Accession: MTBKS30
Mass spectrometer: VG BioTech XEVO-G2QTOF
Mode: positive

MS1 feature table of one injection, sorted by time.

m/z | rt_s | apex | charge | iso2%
91.505 | 520 | 2.0e2 | - | -
297.237 | 520 | 1.4e2 | - | -
507.222 | 520 | 3.3e2 | - | -
527.391 | 520 | 2.6e2 | - | -
113.016 | 520 | 2.6e2 | - | -
227.202 | 520 | 2.2e2 | - | -
140.996 | 520 | 1.7e2 | - | -
188.960 | 520 | 1.6e2 | - | -
156.990 | 521 | 1.4e2 | - | -
112.519 | 521 | 2.4e2 | - | -
507.201 | 521 | 1.9e2 | - | -
449.327 | 521 | 1.3e2 | - | -
158.958 | 521 | 2.2e2 | - | -
483.331 | 522 | 1.4e2 | - | -
470.270 | 522 | 2.3e2 | 1 | -
293.208 | 522 | 1.8e2 | - | -
281.246 | 522 | 1.6e2 | - | -
171.151 | 522 | 1.6e2 | - | -
527.397 | 522 | 6.8e2 | 1 | -
297.244 | 522 | 2.3e2 | - | -
149.929 | 522 | 2.1e2 | - | -
456.284 | 522 | 1.8e2 | - | -
528.390 | 522 | 2.1e2 | - | -
493.242 | 522 | 1.6e2 | - | -
519.330 | 523 | 6.8e2 | 1 | -
186.980 | 523 | 2.2e2 | - | -
455.280 | 523 | 4.1e2 | - | -
472.309 | 523 | 1.6e2 | - | -
520.322 | 523 | 1.5e2 | - | -
483.324 | 523 | 1.4e2 | - | -
113.017 | 523 | 1.8e2 | - | -
130.049 | 524 | 2.8e2 | - | -
158.003 | 524 | 2.0e2 | - | -
523.278 | 525 | 4.6e2 | - | -
148.059 | 525 | 1.7e2 | - | -
142.124 | 525 | 1.6e2 | - | -
90.506 | 526 | 3.5e2 | - | -
494.328 | 526 | 2.0e2 | - | -
158.000 | 526 | 2.6e2 | - | -
297.240 | 526 | 2.3e2 | - | -
116.071 | 526 | 1.8e2 | - | -
227.198 | 526 | 1.5e2 | - | -
188.953 | 526 | 1.3e2 | - | -
523.273 | 526 | 6.3e2 | - | -
140.998 | 526 | 1.5e2 | - | -
279.234 | 527 | 2.4e2 | - | -
437.274 | 527 | 3.2e2 | - | -
130.010 | 527 | 2.1e2 | - | -
153.129 | 527 | 1.8e2 | - | -
342.303 | 527 | 1.4e2 | - | -
156.993 | 527 | 2.1e2 | - | -
269.191 | 527 | 1.7e2 | - | -
419.268 | 527 | 1.4e2 | - | -
169.086 | 528 | 5.4e2 | - | -
523.288 | 528 | 2.0e2 | - | -
169.977 | 528 | 1.4e2 | - | -
111.523 | 528 | 3.0e2 | - | -
169.093 | 528 | 1.6e2 | - | -
455.274 | 528 | 3.8e2 | 1 | -
112.518 | 528 | 2.5e2 | - | -
90.509 | 528 | 2.5e2 | - | -
227.203 | 528 | 2.2e2 | - | -
293.204 | 528 | 1.5e2 | - | -
309.241 | 528 | 1.5e2 | - | -
437.267 | 528 | 4.3e2 | - | -
500.331 | 528 | 1.9e2 | - | -
455.286 | 528 | 3.9e2 | - | -
639.260 | 528 | 1.5e2 | - | -
217.197 | 529 | 1.9e2 | - | -
110.019 | 529 | 1.7e2 | - | -
121.063 | 529 | 1.5e2 | - | -
91.504 | 529 | 2.7e2 | - | -
527.257 | 529 | 2.5e2 | - | -
188.959 | 529 | 2.0e2 | - | -
131.533 | 530 | 2.2e2 | - | -
471.293 | 530 | 2.0e2 | - | -
186.984 | 530 | 1.7e2 | - | -
158.965 | 530 | 1.6e2 | - | -
158.000 | 530 | 1.4e2 | - | -
327.255 | 530 | 3.2e2 | - | -
147.932 | 530 | 1.4e2 | - | -
235.205 | 530 | 5.6e2 | - | -
382.196 | 530 | 4.0e2 | - | -
275.197 | 530 | 2.0e2 | - | -
163.038 | 530 | 2.0e2 | - | -
140.996 | 530 | 1.8e2 | - | -
453.265 | 530 | 1.8e2 | - | -
309.247 | 530 | 1.6e2 | - | -
135.081 | 530 | 1.4e2 | - | -
190.956 | 530 | 2.1e2 | - | -
186.953 | 530 | 1.4e2 | - | -
153.128 | 530 | 1.4e2 | - | -
223.990 | 531 | 3.1e2 | - | -
128.107 | 531 | 1.9e2 | - | -
279.225 | 531 | 1.7e2 | - | -
186.980 | 531 | 3.2e2 | - | -
451.250 | 531 | 1.9e2 | - | -
435.257 | 531 | 1.6e2 | - | -
148.058 | 531 | 1.4e2 | - | -
295.225 | 531 | 2.5e2 | - | -
498.315 | 531 | 1.5e2 | - | -
110.023 | 531 | 1.4e2 | - | -
176.095 | 531 | 1.4e2 | - | -
437.260 | 532 | 2.2e2 | - | -
267.178 | 532 | 2.3e2 | - | -
309.234 | 532 | 2.0e2 | - | -
498.321 | 532 | 1.6e2 | - | -
182.963 | 532 | 1.6e2 | - | -
165.982 | 532 | 1.4e2 | - | -
295.228 | 533 | 2.3e2 | - | -
112.521 | 533 | 1.6e2 | - | -
186.980 | 533 | 2.5e2 | - | -
156.989 | 533 | 2.2e2 | - | -
160.097 | 533 | 1.5e2 | - | -
158.960 | 533 | 2.9e2 | - | -
281.248 | 533 | 2.0e2 | - | -
469.252 | 533 | 1.4e2 | - | -
279.235 | 534 | 2.4e2 | - | -
297.241 | 534 | 2.2e2 | - | -
132.532 | 534 | 1.5e2 | - | -
184.983 | 534 | 5.7e2 | - | -
140.996 | 534 | 1.7e2 | - | -
90.509 | 534 | 3.0e2 | - | -
135.080 | 534 | 2.2e2 | - | -
149.928 | 534 | 2.0e2 | - | -
284.907 | 534 | 1.8e2 | - | -
195.995 | 534 | 1.7e2 | - | -
188.958 | 536 | 1.6e2 | - | -
139.988 | 536 | 4.8e2 | - | -
141.983 | 536 | 2.4e2 | - | -
147.931 | 536 | 1.6e2 | - | -
297.247 | 536 | 1.8e2 | - | -
439.283 | 536 | 1.5e2 | - | -
131.534 | 537 | 2.4e2 | - | -
190.956 | 537 | 2.0e2 | - | -
532.330 | 537 | 1.9e2 | - | -
140.994 | 537 | 1.4e2 | - | -
281.251 | 537 | 1.9e2 | - | -
90.502 | 537 | 1.7e2 | - | -
149.932 | 537 | 1.7e2 | - | -
382.195 | 537 | 1.6e2 | - | -
169.086 | 537 | 4.2e2 | - | -
469.265 | 538 | 1.5e2 | - | -
158.963 | 538 | 2.5e2 | - | -
277.217 | 538 | 3.0e2 | - | -
946.349 | 538 | 2.0e2 | - | -
101.071 | 538 | 1.7e2 | - | -
945.368 | 538 | 2.3e2 | - | -
142.123 | 538 | 1.7e2 | - | -
90.506 | 539 | 5.2e2 | - | -
281.244 | 539 | 2.3e2 | - | -
91.505 | 539 | 1.9e2 | - | -
163.039 | 539 | 2.1e2 | - | -
113.016 | 539 | 3.8e2 | - | -
293.219 | 539 | 1.5e2 | - | -
213.185 | 539 | 1.5e2 | - | -
148.060 | 540 | 2.3e2 | - | -
279.238 | 540 | 1.6e2 | - | -
284.913 | 540 | 1.4e2 | - | -
130.049 | 540 | 3.7e2 | - | -
469.255 | 540 | 2.1e2 | - | -
140.996 | 540 | 1.9e2 | - | -
102.034 | 540 | 1.6e2 | - | -
382.192 | 541 | 3.1e2 | 1 | -
91.502 | 541 | 2.6e2 | - | -
110.021 | 541 | 2.5e2 | - | -
945.377 | 541 | 1.4e2 | - | -
195.997 | 541 | 1.4e2 | - | -
268.174 | 541 | 2.5e2 | - | -
158.961 | 541 | 3.1e2 | - | -
169.090 | 541 | 2.1e2 | - | -
267.175 | 542 | 8.1e2 | - | -
491.222 | 542 | 5.3e2 | 1 | -
190.957 | 542 | 2.1e2 | - | -
186.987 | 542 | 1.7e2 | - | -
470.287 | 542 | 5.7e2 | - | -
112.518 | 542 | 3.1e2 | - | -
147.929 | 542 | 2.8e2 | - | -
94.044 | 542 | 1.7e2 | - | -
130.005 | 542 | 1.7e2 | - | -
469.256 | 542 | 2.8e2 | - | -
186.979 | 542 | 2.5e2 | - | -
135.079 | 542 | 2.4e2 | - | -
453.277 | 542 | 1.8e2 | - | -
418.249 | 542 | 1.7e2 | - | -
451.249 | 542 | 1.8e2 | - | -
169.085 | 543 | 4.9e2 | - | -
417.237 | 543 | 3.4e2 | - | -
437.267 | 543 | 1.9e2 | - | -
223.992 | 543 | 1.6e2 | - | -
470.292 | 543 | 6.0e2 | - | -
139.992 | 543 | 2.7e2 | - | -
223.987 | 543 | 2.9e2 | - | -
156.991 | 543 | 2.4e2 | - | -
279.231 | 543 | 2.4e2 | - | -
281.245 | 543 | 1.9e2 | - | -
160.983 | 543 | 1.5e2 | - | -
433.236 | 543 | 1.4e2 | - | -
499.320 | 543 | 2.5e2 | 1 | -
140.992 | 543 | 2.1e2 | - | -
